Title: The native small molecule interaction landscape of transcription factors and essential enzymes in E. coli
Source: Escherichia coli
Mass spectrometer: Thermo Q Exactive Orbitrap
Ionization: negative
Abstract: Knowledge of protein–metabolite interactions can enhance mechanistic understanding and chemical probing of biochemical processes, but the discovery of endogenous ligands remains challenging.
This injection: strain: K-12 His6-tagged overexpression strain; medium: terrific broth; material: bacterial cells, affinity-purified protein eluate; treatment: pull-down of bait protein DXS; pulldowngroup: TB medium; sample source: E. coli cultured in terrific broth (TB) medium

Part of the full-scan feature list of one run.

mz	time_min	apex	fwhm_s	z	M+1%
162.959	0.87	2.8e6	4	-	-
228.931	0.87	2.2e6	4	-	-
188.938	0.87	9.9e5	4	-	-
122.966	0.87	8.9e5	5	-	-
268.924	0.87	7.7e5	4	-	-
184.967	0.87	5.6e5	7	-	-
166.956	0.87	3.3e5	6	-	-
140.977	0.87	3.0e5	5	-	-
179.055	0.92	4.4e5	6	-	-
223.082	0.92	3.3e5	6	-	-
165.076	0.92	1.8e5	11	-	-
134.893	0.94	3.1e7	8	-	-
136.891	0.94	1.1e7	8	-	-
142.050	0.94	9.3e6	6	1	7
135.894	0.94	3.5e6	8	1	6
268.801	0.94	3.4e6	5	-	-
150.885	0.94	2.5e6	5	-	-
152.883	0.94	2.5e6	5	-	-
270.798	0.94	2.3e6	5	-	-
266.804	0.94	2.1e6	5	-	-
132.867	0.94	1.9e6	6	-	-
115.002	0.94	1.8e6	6	-	-
132.899	0.94	1.6e6	8	-	-
149.044	0.94	1.4e6	5	-	-
210.842	0.94	1.2e6	5	-	-
186.076	0.94	1.2e6	6	1	9
156.029	0.94	9.5e5	6	-	-
208.845	0.94	9.2e5	5	-	-
177.022	0.94	8.8e5	5	-	-
212.886	0.94	8.8e5	5	-	-
154.927	0.94	8.3e5	5	-	-
214.883	0.94	8.3e5	5	-	-
154.880	0.94	8.3e5	5	-	-
163.060	0.94	7.7e5	6	-	-
326.759	0.94	7.7e5	5	-	-
272.795	0.94	7.6e5	5	-	-
328.756	0.94	7.1e5	5	-	-
119.034	0.94	6.6e5	6	-	-
133.013	0.94	5.8e5	6	-	-
117.018	0.94	5.7e5	6	-	-
212.839	0.94	5.6e5	5	-	-
384.718	0.94	5.3e5	5	-	-
147.029	0.94	5.1e5	5	-	-
159.029	0.94	5.0e5	6	-	-
193.071	0.94	4.1e5	5	-	-
168.066	0.94	3.8e5	7	-	-
153.867	0.94	3.8e5	5	-	-
173.045	0.94	3.8e5	7	-	-
237.098	0.94	3.7e5	6	-	-
129.018	0.94	3.6e5	8	-	-
272.842	0.94	2.9e5	5	-	-
156.924	0.94	2.9e5	5	-	-
330.801	0.94	2.7e5	5	-	-
155.865	0.94	2.4e5	5	-	-
234.868	0.94	2.3e5	5	-	-
235.082	0.94	2.3e5	7	-	-
216.880	0.94	2.3e5	5	-	-
239.032	0.94	2.2e5	6	-	-
275.090	0.94	2.2e5	5	-	-
177.039	0.94	2.1e5	5	-	-
203.055	0.94	2.0e5	6	-	-
189.040	0.94	2.0e5	5	-	-
128.034	0.94	2.0e5	7	-	-
124.076	0.94	1.9e5	5	-	-
126.055	0.94	1.9e5	14	-	-
281.124	0.94	1.9e5	5	-	-
191.055	0.94	1.8e5	6	-	-
177.076	0.94	1.8e5	13	-	-
148.951	0.96	1.1e7	7	1	1
145.049	0.96	2.3e6	7	1	7
197.807	0.96	2.2e6	6	-	-
200.092	0.96	1.8e6	6	1	10
195.810	0.96	1.7e6	6	-	-
250.835	0.96	1.6e6	5	-	-
248.838	0.96	1.2e6	5	-	-
199.804	0.96	1.1e6	6	-	-
214.108	0.96	9.6e5	6	-	-
308.793	0.96	8.4e5	5	-	-
126.904	0.96	8.2e5	8	-	-
132.919	0.96	8.2e5	7	-	-
252.832	0.96	7.8e5	5	-	-
310.790	0.96	6.3e5	4	-	-
187.097	0.96	5.6e5	8	-	-
306.796	0.96	5.2e5	4	-	-
366.752	0.96	5.0e5	4	-	-
173.081	0.96	5.0e5	7	-	-
131.034	0.96	4.9e5	7	-	-
190.878	0.96	4.3e5	6	-	-
207.087	0.96	4.1e5	7	-	-
192.875	0.96	4.1e5	6	-	-
159.065	0.96	3.7e5	8	-	-
138.889	0.96	3.2e5	7	-	-
171.065	0.96	3.1e5	8	-	-
201.801	0.96	2.9e5	5	-	-
241.108	0.96	2.7e5	7	-	-
205.071	0.96	2.6e5	7	-	-
165.018	0.96	2.4e5	6	-	-
133.049	0.96	2.4e5	7	-	-
217.882	0.96	2.4e5	5	-	-
175.060	0.96	2.1e5	7	-	-
